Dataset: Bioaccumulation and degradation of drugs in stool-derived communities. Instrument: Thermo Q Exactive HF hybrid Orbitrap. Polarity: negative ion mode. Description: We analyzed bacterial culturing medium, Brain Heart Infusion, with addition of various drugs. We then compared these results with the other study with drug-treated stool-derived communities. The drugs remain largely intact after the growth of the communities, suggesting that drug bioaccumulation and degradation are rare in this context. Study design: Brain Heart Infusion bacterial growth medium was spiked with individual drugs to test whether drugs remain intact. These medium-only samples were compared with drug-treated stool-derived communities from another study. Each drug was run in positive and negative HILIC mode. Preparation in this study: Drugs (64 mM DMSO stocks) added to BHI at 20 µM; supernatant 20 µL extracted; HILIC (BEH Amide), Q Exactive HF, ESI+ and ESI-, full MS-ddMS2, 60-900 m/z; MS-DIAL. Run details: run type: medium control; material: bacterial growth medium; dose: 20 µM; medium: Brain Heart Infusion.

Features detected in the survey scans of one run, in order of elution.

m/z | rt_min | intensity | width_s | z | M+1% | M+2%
301.012 | 0.42 | 2.0e5 | 3 | - | - | -
269.006 | 0.42 | 1.9e5 | 2 | - | - | -
287.033 | 0.42 | 1.9e5 | 3 | - | - | -
240.124 | 0.42 | 1.8e5 | 2 | - | - | -
315.028 | 0.42 | 1.8e5 | 4 | - | - | -
227.129 | 0.42 | 1.7e5 | 2 | - | - | -
193.098 | 0.42 | 1.6e5 | 2 | - | - | -
171.007 | 0.42 | 1.6e5 | 4 | - | - | -
319.039 | 0.42 | 1.5e5 | 3 | - | - | -
200.071 | 0.42 | 1.4e5 | 2 | - | - | -
301.048 | 0.42 | 1.4e5 | 2 | - | - | -
211.134 | 0.42 | 1.4e5 | 2 | - | - | -
253.011 | 0.42 | 1.3e5 | 2 | - | - | -
202.051 | 0.42 | 1.3e5 | 2 | - | - | -
150.055 | 0.42 | 1.5e6 | 3 | - | - | -
144.991 | 0.42 | 1.3e6 | 2 | - | - | -
149.024 | 0.42 | 1.2e6 | 2 | - | - | -
459.280 | 0.42 | 1.1e6 | 2 | 1 | 27 | -
249.153 | 0.42 | 1.1e6 | 2 | - | - | -
181.050 | 0.42 | 9.4e5 | 2 | - | - | -
79.956 | 0.42 | 9.3e5 | 2 | - | - | -
186.040 | 0.42 | 9.2e5 | 2 | - | - | -
123.008 | 0.42 | 9.1e5 | 4 | - | - | -
153.022 | 0.42 | 8.8e5 | 2 | - | - | -
174.056 | 0.42 | 8.7e5 | 2 | - | - | -
226.018 | 0.42 | 8.5e5 | 2 | - | - | -
277.184 | 0.42 | 8.3e5 | 2 | 1 | 15 | -
217.018 | 0.42 | 8.3e5 | 2 | - | - | -
176.998 | 0.42 | 8.1e5 | 2 | - | - | -
215.038 | 0.42 | 7.4e5 | 2 | - | - | -
428.186 | 0.42 | 6.8e5 | 2 | 1 | 20 | -
299.161 | 0.42 | 6.8e5 | 2 | - | - | -
172.991 | 0.42 | 6.7e5 | 3 | - | - | -
224.935 | 0.42 | 6.6e5 | 2 | - | - | -
209.004 | 0.42 | 6.5e5 | 2 | - | - | -
135.970 | 0.42 | 6.5e5 | 8 | - | - | -
153.019 | 0.42 | 6.4e5 | 2 | - | - | -
291.200 | 0.42 | 6.1e5 | 2 | - | - | -
214.108 | 0.42 | 6.0e5 | 2 | - | - | -
159.007 | 0.42 | 6.0e5 | 2 | - | - | -
191.013 | 0.42 | 5.5e5 | 2 | - | - | -
201.022 | 0.42 | 5.4e5 | 2 | - | - | -
249.985 | 0.42 | 5.0e5 | 2 | - | - | -
155.874 | 0.42 | 4.8e5 | 2 | - | - | -
228.160 | 0.42 | 4.7e5 | 2 | - | - | -
173.093 | 0.42 | 4.6e5 | 2 | - | - | -
354.240 | 0.42 | 4.3e5 | 2 | - | - | -
305.216 | 0.42 | 4.1e5 | 2 | - | - | -
128.996 | 0.42 | 4.1e5 | 2 | - | - | -
92.995 | 0.42 | 4.1e5 | 2 | - | - | -
214.145 | 0.42 | 4.1e5 | 2 | - | - | -
205.029 | 0.42 | 3.9e5 | 2 | - | - | -
230.013 | 0.42 | 3.9e5 | 2 | - | - | -
266.964 | 0.42 | 3.9e5 | 2 | - | - | -
159.924 | 0.42 | 3.4e5 | 2 | - | - | -
230.946 | 0.42 | 3.0e5 | 1 | - | - | -
311.169 | 0.42 | 3.0e5 | 2 | - | - | -
188.002 | 0.42 | 2.8e5 | 2 | - | - | -
157.872 | 0.42 | 2.8e5 | 2 | - | - | -
239.015 | 0.42 | 2.7e5 | 2 | - | - | -
188.071 | 0.42 | 2.7e5 | 3 | - | - | -
96.959 | 0.42 | 2.7e5 | 22 | - | - | -
219.008 | 0.42 | 2.6e5 | 2 | - | - | -
207.008 | 0.42 | 2.6e5 | 2 | - | - | -
299.016 | 0.42 | 2.5e5 | 2 | - | - | -
309.045 | 0.42 | 2.4e5 | 2 | - | - | -
325.185 | 0.42 | 2.3e5 | 3 | - | - | -
331.023 | 0.42 | 2.3e5 | 2 | - | - | -
319.232 | 0.42 | 2.1e5 | 2 | - | - | -
141.016 | 0.42 | 2.0e5 | 2 | - | - | -
485.101 | 0.42 | 2.0e5 | 2 | - | - | -
333.018 | 0.42 | 1.9e5 | 4 | - | - | -
251.015 | 0.42 | 1.9e5 | 2 | - | - | -
257.957 | 0.42 | 1.8e5 | 1 | - | - | -
204.993 | 0.42 | 1.8e5 | 2 | - | - | -
236.999 | 0.42 | 1.8e5 | 2 | - | - | -
221.024 | 0.42 | 1.7e5 | 2 | - | - | -
173.023 | 0.42 | 1.7e5 | 3 | - | - | -
271.021 | 0.42 | 1.7e5 | 2 | - | - | -
281.025 | 0.42 | 1.6e5 | 2 | - | - | -
231.033 | 0.42 | 1.6e5 | 2 | - | - | -
241.119 | 0.42 | 1.6e5 | 2 | - | - | -
317.007 | 0.42 | 1.6e5 | 3 | - | - | -
267.010 | 0.42 | 1.6e5 | 2 | - | - | -
259.192 | 0.42 | 1.5e5 | 2 | - | - | -
363.029 | 0.42 | 1.5e5 | 2 | - | - | -
175.002 | 0.42 | 1.5e5 | 2 | - | - | -
253.030 | 0.42 | 1.5e5 | 2 | - | - | -
135.006 | 0.42 | 1.5e5 | 3 | - | - | -
299.198 | 0.42 | 1.5e5 | 2 | - | - | -
269.140 | 0.42 | 1.4e5 | 3 | - | - | -
313.032 | 0.42 | 1.4e5 | 4 | - | - | -
268.130 | 0.42 | 1.4e5 | 2 | - | - | -
229.098 | 0.43 | 1.6e6 | 3 | - | - | -
183.848 | 0.43 | 9.4e5 | 2 | - | - | -
235.926 | 0.43 | 9.3e5 | 2 | - | - | -
185.845 | 0.43 | 5.9e5 | 2 | - | - | -
299.919 | 0.43 | 4.1e5 | 2 | - | - | -
210.867 | 0.43 | 4.1e5 | 1 | - | - | -
329.234 | 0.43 | 3.2e5 | 2 | - | - | -
336.859 | 0.43 | 3.2e5 | 7 | - | - | -
212.002 | 0.43 | 2.7e5 | 2 | - | - | -
239.997 | 0.43 | 2.6e5 | 2 | - | - | -
293.049 | 0.43 | 2.1e5 | 2 | - | - | -
191.932 | 0.43 | 1.4e5 | 6 | - | - | -
369.020 | 0.43 | 1.4e5 | 3 | - | - | -
142.995 | 0.43 | 1.3e5 | 4 | - | - | -
339.200 | 0.43 | 1.3e5 | 2 | - | - | -
84.950 | 0.44 | 7.8e5 | 5 | - | - | -
252.948 | 0.44 | 3.0e5 | 2 | - | - | -
165.019 | 0.44 | 2.7e5 | 2 | - | - | -
167.046 | 0.44 | 2.6e5 | 2 | - | - | -
139.005 | 0.44 | 1.9e5 | 2 | - | - | -
165.066 | 0.44 | 1.6e5 | 5 | - | - | -
247.120 | 0.44 | 1.5e5 | 3 | - | - | -
214.050 | 0.44 | 1.4e5 | 4 | - | - | -
181.098 | 0.45 | 1.4e6 | 6 | 1 | 14 | -
128.948 | 0.45 | 8.3e5 | 2 | - | - | -
213.070 | 0.45 | 7.8e5 | 4 | - | - | -
175.061 | 0.45 | 5.6e5 | 3 | - | - | -
130.943 | 0.45 | 4.8e5 | 3 | - | - | -
173.926 | 0.45 | 3.2e5 | 3 | - | - | -
94.994 | 0.45 | 1.3e6 | 4 | - | - | -
187.861 | 0.45 | 1.2e6 | 2 | - | - | -
187.941 | 0.45 | 8.8e5 | 12 | - | - | -
189.858 | 0.45 | 8.2e5 | 3 | - | - | -
242.013 | 0.45 | 7.5e5 | 3 | - | - | -
164.836 | 0.45 | 5.8e5 | 3 | - | - | -
180.899 | 0.45 | 3.9e5 | 4 | - | - | -
256.131 | 0.45 | 3.3e5 | 3 | - | - | -
151.051 | 0.45 | 3.1e5 | 4 | - | - | -
255.822 | 0.45 | 3.0e5 | 2 | - | - | -
257.819 | 0.45 | 2.6e5 | 2 | - | - | -
229.937 | 0.45 | 2.2e5 | 13 | - | - | -
214.880 | 0.45 | 1.7e5 | 2 | - | - | -
129.038 | 0.45 | 1.7e5 | 21 | - | - | -
277.062 | 0.45 | 1.6e5 | 2 | - | - | -
136.909 | 0.45 | 1.6e5 | 5 | - | - | -
248.922 | 0.45 | 1.6e5 | 3 | - | - | -
134.864 | 0.45 | 1.5e5 | 8 | - | - | -
292.108 | 0.45 | 1.4e5 | 3 | - | - | -
99.925 | 0.45 | 1.3e5 | 14 | - | - | -
319.126 | 0.45 | 1.3e5 | 2 | - | - | -
172.867 | 0.45 | 1.3e5 | 4 | - | - | -
232.931 | 0.46 | 3.9e5 | 8 | - | - | -
146.965 | 0.46 | 3.8e5 | 3 | - | - | -
129.019 | 0.46 | 3.7e5 | 3 | - | - | -
132.867 | 0.46 | 2.3e5 | 14 | - | - | -
128.959 | 0.46 | 2.3e5 | 4 | - | - | -
170.870 | 0.46 | 1.7e5 | 4 | - | - | -
261.078 | 0.46 | 1.7e5 | 2 | - | - | -
207.918 | 0.46 | 1.6e5 | 3 | - | - | -
159.012 | 0.46 | 1.5e5 | 6 | - | - | -
386.106 | 0.46 | 1.4e5 | 2 | - | - | -
119.946 | 0.46 | 1.3e5 | 2 | - | - | -
359.087 | 0.46 | 1.3e5 | 2 | - | - | -
231.089 | 0.47 | 1.3e6 | 5 | 1 | 13 | -
116.928 | 0.47 | 1.1e6 | 6 | - | - | -
421.187 | 0.47 | 4.8e5 | 3 | 1 | 32 | -
215.033 | 0.47 | 3.7e5 | 4 | - | - | -
115.003 | 0.47 | 3.2e5 | 3 | - | - | -
240.911 | 0.47 | 2.7e5 | 3 | - | - | -
167.931 | 0.47 | 2.4e5 | 2 | - | - | -
204.028 | 0.47 | 2.0e5 | 2 | - | - | -
102.956 | 0.47 | 1.6e5 | 3 | - | - | -
214.087 | 0.47 | 1.3e6 | 2 | - | - | -
184.134 | 0.47 | 8.1e5 | 2 | - | - | -
222.113 | 0.47 | 5.7e5 | 2 | - | - | -
189.040 | 0.47 | 5.4e5 | 3 | - | - | -
179.056 | 0.47 | 4.3e5 | 10 | - | - | -
140.985 | 0.47 | 2.8e5 | 3 | - | - | -
256.192 | 0.47 | 2.6e5 | 2 | - | - | -
291.105 | 0.47 | 2.1e5 | 3 | - | - | -
217.030 | 0.47 | 1.5e5 | 4 | - | - | -
117.928 | 0.47 | 1.3e5 | 4 | - | - | -
208.098 | 0.48 | 1.1e6 | 2 | - | - | -
173.081 | 0.48 | 1.1e6 | 2 | - | - | -
172.080 | 0.48 | 9.4e5 | 2 | - | - | -
276.124 | 0.48 | 6.9e5 | 2 | - | - | -
194.082 | 0.48 | 3.7e5 | 3 | - | - | -
152.071 | 0.48 | 3.0e5 | 3 | - | - | -
194.045 | 0.48 | 2.3e5 | 9 | - | - | -
171.066 | 0.48 | 1.9e5 | 4 | - | - | -
318.124 | 0.48 | 1.7e5 | 3 | - | - | -
274.109 | 0.48 | 1.6e5 | 2 | - | - | -
216.070 | 0.48 | 1.5e5 | 2 | - | - | -
165.074 | 0.48 | 1.3e5 | 15 | - | - | -
159.102 | 0.49 | 1.4e6 | 3 | 1 | 7 | -
138.055 | 0.49 | 1.1e6 | 3 | - | - | -
313.177 | 0.49 | 9.6e5 | 3 | 1 | 13 | -
228.160 | 0.49 | 9.0e5 | 2 | - | - | -
226.108 | 0.49 | 8.3e5 | 4 | 1 | 11 | -
260.096 | 0.49 | 5.6e5 | 2 | - | - | -
112.040 | 0.49 | 4.6e5 | 2 | - | - | -
158.064 | 0.49 | 3.4e5 | 2 | - | - | -
170.118 | 0.49 | 3.2e5 | 3 | - | - | -
262.109 | 0.49 | 3.1e5 | 3 | - | - | -
256.098 | 0.49 | 2.7e5 | 2 | - | - | -
325.966 | 0.49 | 2.3e5 | 3 | - | - | -
169.050 | 0.49 | 2.2e5 | 2 | - | - | -
206.064 | 0.49 | 2.2e5 | 2 | - | - | -
380.157 | 0.49 | 2.1e5 | 2 | - | - | -
285.071 | 0.49 | 2.0e5 | 3 | - | - | -
258.052 | 0.49 | 1.9e5 | 3 | - | - | -
369.167 | 0.49 | 1.4e5 | 2 | - | - | -
233.043 | 0.49 | 1.4e5 | 3 | - | - | -
240.143 | 0.49 | 1.3e5 | 4 | - | - | -
214.145 | 0.49 | 1.0e6 | 2 | - | - | -
268.081 | 0.49 | 9.5e5 | 3 | - | - | -
115.039 | 0.49 | 5.6e5 | 3 | - | - | -
300.018 | 0.49 | 3.6e5 | 3 | - | - | -
154.050 | 0.49 | 3.0e5 | 6 | - | - | -
423.175 | 0.49 | 2.5e5 | 3 | - | - | -
157.086 | 0.49 | 2.2e5 | 3 | - | - | -
295.015 | 0.49 | 1.4e5 | 3 | - | - | -
325.176 | 0.49 | 1.4e5 | 2 | - | - | -
327.963 | 0.49 | 1.3e5 | 3 | - | - | -
299.161 | 0.50 | 1.5e6 | 3 | 1 | 15 | -
401.193 | 0.50 | 6.3e5 | 3 | 1 | 21 | -
341.021 | 0.50 | 5.6e5 | 3 | 1 | 25 | -
212.093 | 0.50 | 5.3e5 | 4 | - | - | -
283.076 | 0.50 | 4.1e5 | 3 | - | - | -
128.107 | 0.50 | 3.5e5 | 3 | - | - | -
248.093 | 0.50 | 2.3e5 | 3 | - | - | -
332.135 | 0.50 | 2.1e5 | 3 | - | - | -
242.082 | 0.50 | 2.0e5 | 3 | - | - | -
168.102 | 0.50 | 1.9e5 | 7 | - | - | -
500.262 | 0.50 | 1.9e5 | 2 | - | - | -
353.101 | 0.50 | 1.5e5 | 2 | - | - | -
125.060 | 0.50 | 1.4e5 | 2 | - | - | -
239.140 | 0.51 | 1.1e6 | 4 | - | - | -
190.087 | 0.51 | 7.0e5 | 5 | 1 | 15 | -
262.145 | 0.51 | 6.5e5 | 3 | 1 | 16 | -
401.230 | 0.51 | 6.3e5 | 3 | 1 | 26 | -
145.086 | 0.51 | 5.5e5 | 3 | - | - | -
387.178 | 0.51 | 3.1e5 | 3 | - | - | -
182.118 | 0.51 | 2.9e5 | 4 | - | - | -
268.117 | 0.51 | 2.6e5 | 3 | - | - | -
347.161 | 0.51 | 1.4e5 | 3 | - | - | -
346.023 | 0.51 | 1.4e5 | 3 | - | - | -
98.024 | 0.52 | 1.6e6 | 2 | - | - | -
162.055 | 0.52 | 9.8e5 | 7 | - | - | -
285.146 | 0.52 | 8.0e5 | 6 | 1 | 16 | -
153.022 | 0.52 | 5.2e5 | 2 | - | - | -
314.123 | 0.52 | 3.0e5 | 2 | - | - | -
239.997 | 0.52 | 2.3e5 | 2 | - | - | -
269.060 | 0.52 | 2.1e5 | 3 | - | - | -
216.088 | 0.52 | 1.9e5 | 6 | - | - | -
435.214 | 0.52 | 1.8e5 | 2 | - | - | -
341.135 | 0.52 | 1.6e5 | 3 | - | - | -
236.105 | 0.52 | 1.5e5 | 3 | - | - | -
331.133 | 0.52 | 1.4e5 | 3 | - | - | -
188.998 | 0.52 | 1.3e5 | 18 | - | - | -
153.066 | 0.52 | 1.6e6 | 5 | 1 | 9 | -
68.995 | 0.52 | 1.2e6 | 8 | - | - | -
172.061 | 0.52 | 1.1e6 | 3 | - | - | -
343.049 | 0.52 | 8.7e5 | 2 | - | - | -
197.045 | 0.52 | 7.5e5 | 7 | - | - | -
157.050 | 0.52 | 6.8e5 | 3 | - | - | -
244.098 | 0.52 | 5.2e5 | 5 | - | - | -
194.996 | 0.52 | 4.4e5 | 2 | - | - | -
174.059 | 0.52 | 3.7e5 | 7 | - | - | -
299.919 | 0.52 | 3.2e5 | 8 | - | - | -
387.214 | 0.52 | 3.1e5 | 2 | - | - | -
256.119 | 0.52 | 3.0e5 | 2 | - | - | -
269.114 | 0.52 | 2.8e5 | 7 | - | - | -
248.129 | 0.52 | 2.5e5 | 3 | - | - | -
201.113 | 0.52 | 2.1e5 | 3 | - | - | -
231.160 | 0.52 | 2.0e5 | 3 | - | - | -
181.061 | 0.52 | 2.0e5 | 5 | - | - | -
289.156 | 0.52 | 2.0e5 | 8 | - | - | -
272.114 | 0.52 | 1.7e5 | 4 | - | - | -
237.124 | 0.52 | 1.5e5 | 9 | - | - | -
196.098 | 0.52 | 1.5e5 | 8 | - | - | -
139.039 | 0.52 | 1.4e5 | 4 | - | - | -
230.140 | 0.52 | 1.3e5 | 4 | - | - | -
187.097 | 0.53 | 1.6e6 | 2 | - | - | -
128.948 | 0.53 | 9.7e5 | 3 | - | - | -
354.240 | 0.53 | 7.8e5 | 3 | 1 | 24 | -
139.003 | 0.53 | 7.2e5 | 2 | - | - | -
255.172 | 0.53 | 6.2e5 | 4 | 1 | 16 | -
163.040 | 0.53 | 6.0e5 | 3 | - | - | -
259.192 | 0.53 | 5.5e5 | 2 | - | - | -
199.058 | 0.53 | 4.8e5 | 3 | - | - | -
391.034 | 0.53 | 4.3e5 | 2 | - | - | -
214.072 | 0.53 | 4.3e5 | 7 | - | - | -
124.040 | 0.53 | 4.2e5 | 6 | - | - | -
230.996 | 0.53 | 3.9e5 | 4 | - | - | -
178.051 | 0.53 | 3.7e5 | 4 | - | - | -
143.034 | 0.53 | 3.0e5 | 4 | - | - | -
297.145 | 0.53 | 2.7e5 | 4 | - | - | -
254.103 | 0.53 | 2.6e5 | 5 | - | - | -
232.101 | 0.53 | 2.3e5 | 4 | - | - | -
269.187 | 0.53 | 2.1e5 | 3 | - | - | -
267.135 | 0.53 | 2.1e5 | 4 | - | - | -
388.225 | 0.53 | 2.0e5 | 2 | - | - | -
250.120 | 0.53 | 2.0e5 | 3 | - | - | -
241.119 | 0.53 | 1.9e5 | 5 | - | - | -
119.975 | 0.53 | 1.8e5 | 2 | - | - | -
79.956 | 0.53 | 1.7e5 | 4 | - | - | -
213.994 | 0.53 | 1.6e5 | 4 | - | - | -
127.951 | 0.53 | 1.6e5 | 2 | - | - | -
114.092 | 0.53 | 1.6e5 | 3 | - | - | -
264.019 | 0.53 | 1.5e5 | 12 | - | - | -
199.097 | 0.53 | 1.5e5 | 2 | - | - | -
127.039 | 0.54 | 1.4e6 | 4 | - | - | -
225.124 | 0.54 | 7.8e5 | 6 | 1 | 16 | -
110.024 | 0.54 | 5.5e5 | 2 | - | - | -
230.082 | 0.54 | 5.0e5 | 7 | - | - | -
152.035 | 0.54 | 4.7e5 | 2 | - | - | -
93.034 | 0.54 | 4.7e5 | 3 | - | - | -
177.040 | 0.54 | 4.5e5 | 5 | - | - | -
138.027 | 0.54 | 3.5e5 | 4 | - | - | -
253.002 | 0.54 | 2.8e5 | 2 | - | - | -
253.119 | 0.54 | 2.4e5 | 4 | - | - | -
203.073 | 0.54 | 1.9e5 | 3 | - | - | -
292.119 | 0.54 | 1.8e5 | 6 | - | - | -
327.005 | 0.54 | 1.8e5 | 6 | - | - | -
396.214 | 0.54 | 1.7e5 | 3 | - | - | -
322.177 | 0.54 | 1.6e5 | 6 | - | - | -
157.067 | 0.54 | 1.6e5 | 3 | - | - | -
238.108 | 0.54 | 1.3e6 | 6 | - | - | -
224.093 | 0.54 | 5.2e5 | 6 | - | - | -
283.130 | 0.54 | 4.7e5 | 4 | - | - | -
512.148 | 0.54 | 3.2e5 | 2 | - | - | -
273.125 | 0.54 | 3.0e5 | 6 | - | - | -
241.156 | 0.54 | 2.9e5 | 7 | - | - | -
340.224 | 0.54 | 2.5e5 | 5 | - | - | -
271.999 | 0.54 | 2.3e5 | 3 | - | - | -
203.129 | 0.54 | 2.1e5 | 2 | - | - | -
182.045 | 0.54 | 2.0e5 | 3 | - | - | -
202.929 | 0.54 | 1.7e5 | 4 | - | - | -
302.140 | 0.54 | 1.7e5 | 4 | - | - | -
223.109 | 0.54 | 1.6e5 | 6 | - | - | -
242.103 | 0.54 | 1.4e5 | 11 | - | - | -
188.897 | 0.55 | 2.9e5 | 3 | - | - | -
355.128 | 0.55 | 2.8e5 | 4 | - | - | -
329.234 | 0.55 | 2.6e5 | 3 | - | - | -
358.166 | 0.55 | 2.2e5 | 6 | - | - | -
299.198 | 0.55 | 2.0e5 | 4 | - | - | -
190.894 | 0.55 | 1.9e5 | 3 | - | - | -
139.006 | 0.55 | 1.5e5 | 4 | - | - | -
99.044 | 0.55 | 1.4e5 | 8 | - | - | -
126.019 | 0.56 | 7.6e5 | 1 | - | - | -
242.013 | 0.56 | 5.8e5 | 4 | - | - | -
330.135 | 0.56 | 5.1e5 | 2 | - | - | -
143.071 | 0.56 | 2.3e5 | 5 | - | - | -
252.948 | 0.56 | 1.7e5 | 5 | - | - | -
278.140 | 0.56 | 1.6e5 | 4 | - | - | -
352.188 | 0.56 | 1.5e5 | 5 | - | - | -
396.251 | 0.56 | 1.4e5 | 3 | - | - | -
271.130 | 0.57 | 8.7e5 | 7 | 1 | 17 | -
285.182 | 0.57 | 7.4e5 | 5 | 1 | 19 | -
173.081 | 0.57 | 6.5e5 | 4 | - | - | -
250.109 | 0.57 | 5.7e5 | 3 | - | - | -
275.140 | 0.57 | 4.3e5 | 5 | - | - | -
71.013 | 0.57 | 3.6e5 | 5 | - | - | -
309.146 | 0.57 | 3.3e5 | 5 | - | - | -
309.125 | 0.57 | 2.3e5 | 2 | - | - | -
329.172 | 0.57 | 2.0e5 | 6 | - | - | -
437.291 | 0.57 | 1.8e5 | 3 | - | - | -
245.094 | 0.57 | 1.6e5 | 3 | - | - | -
315.099 | 0.57 | 1.6e5 | 11 | - | - | -
385.160 | 0.57 | 1.5e5 | 5 | - | - | -
266.016 | 0.57 | 1.4e5 | 4 | - | - | -
95.024 | 0.57 | 9.0e5 | 4 | - | - | -
153.030 | 0.57 | 8.2e5 | 2 | - | - | -
228.124 | 0.57 | 7.8e5 | 5 | 1 | 13 | -
167.034 | 0.57 | 7.0e5 | 4 | - | - | -
85.029 | 0.57 | 2.9e5 | 6 | - | - | -
421.187 | 0.57 | 2.7e5 | 2 | - | - | -
244.119 | 0.57 | 1.7e5 | 13 | - | - | -
188.986 | 0.57 | 1.5e5 | 6 | - | - | -
271.109 | 0.57 | 1.5e5 | 6 | - | - | -
109.040 | 0.57 | 1.4e5 | 6 | - | - | -
278.103 | 0.57 | 1.4e5 | 8 | - | - | -
208.061 | 0.57 | 1.4e5 | 5 | - | - | -
239.104 | 0.57 | 1.3e5 | 5 | - | - | -
61.987 | 0.58 | 8.5e5 | 6 | - | - | -
182.009 | 0.58 | 6.3e5 | 5 | - | - | -
121.029 | 0.58 | 5.1e5 | 27 | - | - | -
205.073 | 0.58 | 3.9e5 | 5 | - | - | -
138.019 | 0.58 | 3.1e5 | 3 | - | - | -
321.146 | 0.58 | 2.2e5 | 3 | - | - | -
249.008 | 0.58 | 2.1e5 | 3 | - | - | -
286.141 | 0.58 | 1.3e5 | 7 | - | - | -
271.167 | 0.59 | 9.4e5 | 6 | 1 | 16 | -
216.980 | 0.59 | 4.7e5 | 5 | - | - | -
185.042 | 0.59 | 3.9e5 | 4 | - | - | -
273.088 | 0.59 | 3.2e5 | 6 | - | - | -
257.984 | 0.59 | 2.9e5 | 4 | - | - | -
317.172 | 0.59 | 2.9e5 | 5 | - | - | -
305.151 | 0.59 | 1.8e5 | 6 | - | - | -
239.112 | 0.59 | 1.6e5 | 6 | - | - | -
341.111 | 0.59 | 1.4e5 | 6 | - | - | -
326.209 | 0.59 | 1.3e5 | 6 | - | - | -
198.077 | 0.59 | 3.7e5 | 6 | - | - | -
207.051 | 0.59 | 3.5e5 | 4 | - | - | -
143.051 | 0.59 | 2.2e5 | 4 | - | - | -
199.978 | 0.59 | 1.9e5 | 4 | - | - | -
